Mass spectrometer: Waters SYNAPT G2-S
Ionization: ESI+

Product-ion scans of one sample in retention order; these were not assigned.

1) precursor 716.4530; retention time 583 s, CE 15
89.060/45
496.301/25
520.559/24
666.396/23
683.420/25
683.635/29
686.817/24
692.290/27
695.493/24
703.427/29
703.441/35
704.636/26
705.008/25
707.096/28
709.249/24
710.944/34
716.443/100

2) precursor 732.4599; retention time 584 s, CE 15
89.061/28
133.086/16
651.428/9
654.914/9
659.008/12
679.060/9
682.174/8
691.421/8
694.438/10
703.829/9
710.113/8
711.947/10
719.044/9
719.570/10
721.083/9
724.277/10
730.667/13
730.953/10
732.453/100

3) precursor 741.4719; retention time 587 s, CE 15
89.061/93
133.085/100
186.127/56
431.261/54
446.281/61
554.505/56
560.336/79
603.571/64
618.379/51
641.414/55
712.138/70
714.558/58
719.271/53
720.086/75
726.947/58
726.998/56
728.637/58
729.788/63
732.443/69
736.180/61
737.080/55

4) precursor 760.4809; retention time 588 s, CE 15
89.061/19
184.073/100
391.656/19
562.842/14
692.445/25
694.074/16
712.006/17
718.433/20
720.451/14
727.271/15
734.285/20
734.300/14
740.447/18
744.794/15
748.805/16
749.259/18
751.616/17
751.639/18
758.816/15

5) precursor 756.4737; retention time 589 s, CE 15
133.086/9
184.076/14
686.427/10
707.445/9
709.669/9
717.441/11
724.461/19
726.647/10
736.417/15
737.468/10
739.004/10
742.465/10
744.260/10
744.672/15
744.849/13
746.465/12
746.619/14
748.632/10
749.563/9
754.022/12
754.962/10
756.479/100

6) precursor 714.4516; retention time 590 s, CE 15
475.290/18
548.329/27
610.894/30
645.396/27
667.584/19
672.663/22
680.417/18
683.419/28
687.423/21
695.284/19
700.838/19
701.022/20
702.274/18
702.434/37
702.754/18
702.769/25
705.727/23
707.183/32
712.643/18
714.449/100

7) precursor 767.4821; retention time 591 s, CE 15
89.060/18
507.302/10
644.799/9
731.548/13
732.124/10
735.452/17
736.049/10
736.612/11
742.449/11
743.628/10
744.476/10
745.711/12
751.663/11
753.469/16
753.666/16
758.146/10
758.810/10
760.892/10
764.134/9
765.818/13
765.969/16
767.483/100

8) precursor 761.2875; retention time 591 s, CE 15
133.085/46
184.074/100
450.270/25
461.268/43
538.344/26
658.731/27
680.079/26
721.946/32
726.646/26
732.435/29
743.197/29
747.861/28
751.477/39
759.161/30
759.673/33
761.285/43

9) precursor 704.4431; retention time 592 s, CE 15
89.060/39
133.087/21
184.075/21
359.207/16
431.757/14
489.298/20
516.568/18
517.318/40
540.137/14
548.001/25
553.352/14
577.359/16
593.370/26
643.395/14
651.588/19
658.032/16
660.086/15
681.275/14
685.418/16
691.814/15
695.417/14
704.438/100

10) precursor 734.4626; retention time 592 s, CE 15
89.060/10
199.094/10
538.653/6
544.825/6
617.763/7
618.200/8
627.125/7
627.773/6
629.395/8
632.701/6
651.652/7
681.817/7
684.035/8
690.633/7
700.444/7
707.114/9
711.444/14
713.715/6
723.131/7
724.280/9
732.851/9
734.454/100

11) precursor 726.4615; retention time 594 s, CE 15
89.061/60
652.406/73
679.428/62
686.716/55
691.391/58
697.414/83
699.713/71
701.423/70
704.425/62
704.607/70
709.446/65
712.697/52
713.101/56
713.243/80
714.778/100
715.245/92
715.595/66
718.861/60
719.269/65
720.796/50
724.440/60
726.471/64

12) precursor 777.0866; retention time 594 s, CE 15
89.060/34
595.449/33
649.814/31
709.441/34
724.874/34
727.258/37
727.322/45
744.218/36
744.679/32
744.875/37
747.158/36
758.029/56
760.392/45
760.965/33
765.064/46
765.892/37
766.135/48
774.694/40
774.870/40
775.237/57
775.375/33
777.090/100

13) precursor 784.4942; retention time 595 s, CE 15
184.068/20
184.074/100
555.836/16
604.049/15
611.106/15
634.901/14
725.082/19
736.619/16
758.643/20
760.767/15
764.476/17
765.608/16
770.981/29
771.475/14
773.966/22
774.074/24
782.622/17
782.691/41
782.893/18
782.978/24
784.482/41
784.502/19

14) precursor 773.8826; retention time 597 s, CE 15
89.060/12
560.602/10
714.601/13
723.273/11
738.250/9
739.253/10
741.454/9
744.319/12
744.660/10
745.973/10
746.296/13
746.454/14
748.896/9
749.756/11
755.609/13
756.710/11
756.985/11
760.266/10
760.277/12
760.796/9
763.469/9
773.876/100

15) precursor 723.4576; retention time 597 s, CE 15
89.061/29
387.977/27
469.297/25
494.552/32
556.008/26
636.880/25
655.646/24
659.681/24
688.631/35
689.015/24
689.207/25
690.073/24
697.644/42
698.107/26
706.946/28
709.431/50
712.104/25
715.443/30
715.839/30
716.188/26
721.952/31
723.453/100

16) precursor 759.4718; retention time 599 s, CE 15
89.060/11
184.073/31
229.145/8
426.247/12
480.291/8
490.127/8
572.867/10
611.628/9
711.560/9
722.641/10
724.253/11
726.648/8
734.296/13
736.624/13
743.242/12
744.874/10
747.247/13
747.679/8
748.793/9
749.596/8
755.867/8
759.469/100

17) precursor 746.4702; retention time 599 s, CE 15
133.086/8
436.519/12
541.331/10
596.366/13
611.135/8
635.906/8
641.305/10
657.426/9
688.841/8
699.238/9
704.599/11
706.771/9
717.458/10
721.246/15
721.618/8
721.647/8
722.298/12
734.212/9
734.633/8
735.870/13
736.474/12
746.465/100

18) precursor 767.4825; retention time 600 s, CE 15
571.341/14
641.244/13
696.314/14
706.936/15
714.769/13
719.607/16
724.651/16
729.126/17
732.129/14
736.069/13
738.862/14
741.799/15
741.870/19
749.223/13
756.268/13
759.090/14
760.675/16
765.640/17
765.681/15
765.816/27
767.477/100
767.491/81

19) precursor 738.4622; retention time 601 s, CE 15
374.224/6
426.257/5
469.485/5
589.109/5
643.892/5
691.837/8
697.003/6
713.838/11
723.709/5
724.444/6
725.945/6
726.949/5
727.048/7
727.268/8
727.449/8
729.039/6
729.120/9
729.293/11
729.926/6
731.798/6
736.891/5
738.467/100

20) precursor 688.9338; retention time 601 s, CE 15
133.087/36
425.266/37
478.296/62
482.545/41
485.802/45
523.185/38
543.325/57
545.587/41
600.894/41
610.550/48
640.399/37
647.162/45
652.542/43
662.064/35
666.400/38
668.538/63
671.416/40
671.426/52
676.011/64
678.085/36
683.658/65
688.937/100

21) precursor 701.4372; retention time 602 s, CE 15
554.137/14
563.189/16
571.902/19
574.177/13
621.872/15
625.946/11
654.891/12
668.225/11
670.742/11
674.210/13
675.657/11
677.450/14
677.574/13
680.088/17
689.924/21
690.259/13
690.437/14
690.590/13
691.429/11
695.912/12
701.427/38
701.446/100

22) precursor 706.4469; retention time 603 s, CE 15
351.231/24
461.281/32
560.710/30
563.340/23
660.918/46
662.259/25
671.415/25
675.018/25
682.583/25
687.451/37
687.961/22
692.635/31
694.832/22
694.923/26
699.803/22
703.198/25
704.770/38
704.921/35
704.935/40
706.440/100

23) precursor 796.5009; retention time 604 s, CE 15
213.110/13
358.361/13
373.219/13
544.489/13
638.101/18
680.241/12
691.427/14
713.110/11
757.146/16
760.271/11
762.266/15
764.592/11
765.083/11
765.097/16
770.482/45
770.656/13
770.812/32
774.150/21
784.472/10
786.105/13
794.601/13
796.506/100

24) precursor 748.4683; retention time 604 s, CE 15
89.059/52
357.890/37
485.809/33
554.936/74
584.956/39
691.289/37
704.067/43
707.617/40
708.947/36
715.438/39
717.678/41
719.941/39
721.047/63
721.452/36
721.774/39
735.652/52
735.862/62
738.482/35
746.634/33
748.473/100

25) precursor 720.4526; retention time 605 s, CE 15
89.060/100
561.719/61
607.842/62
656.801/61
675.583/84
680.022/64
682.761/63
686.289/94
690.273/60
692.265/78
693.261/72
697.264/75
697.438/69
699.771/78
702.948/65
709.245/95
709.839/70
712.307/68
718.313/75
718.438/61
718.503/60
718.639/63

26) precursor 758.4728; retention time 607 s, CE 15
184.074/52
564.342/16
661.662/16
693.027/18
716.213/17
720.056/18
732.951/19
739.979/15
741.719/26
744.660/18
747.465/27
747.654/21
748.280/19
748.470/26
748.796/17
748.953/23
750.473/17
750.947/25
750.978/31
751.245/18
755.686/18
758.461/100

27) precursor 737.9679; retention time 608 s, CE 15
438.772/30
453.281/24
461.269/26
475.291/33
508.569/33
628.900/25
671.064/33
692.265/29
700.075/25
700.848/30
701.935/26
703.984/24
706.933/29
712.152/25
717.449/23
724.050/26
724.446/49
726.465/50
727.122/35
727.665/34
737.962/100
737.977/72

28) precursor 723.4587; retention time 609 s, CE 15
213.113/42
465.137/32
552.742/42
589.793/49
603.905/34
619.878/37
649.822/55
683.267/33
690.802/32
692.601/36
697.672/32
703.104/46
708.154/36
709.443/62
712.258/65
712.443/72
714.273/52
715.437/32
716.695/34
721.670/46
721.948/85
723.462/100

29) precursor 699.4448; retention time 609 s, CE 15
89.060/47
490.465/48
500.567/29
503.317/33
587.205/28
608.130/25
620.068/29
646.395/26
656.075/55
668.252/44
673.042/26
681.878/31
683.426/52
683.938/32
684.078/26
685.079/29
690.091/48
690.416/45
690.567/31
691.812/28
696.475/34
699.444/100

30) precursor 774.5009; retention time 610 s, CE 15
103.077/54
518.663/62
534.079/60
599.138/61
601.374/59
679.432/55
700.648/50
728.226/48
741.464/71
745.469/52
749.458/100
749.672/50
749.804/66
751.336/57
754.050/54
759.067/66
762.266/50
763.312/99
767.721/59
768.347/60
772.195/57
772.993/49
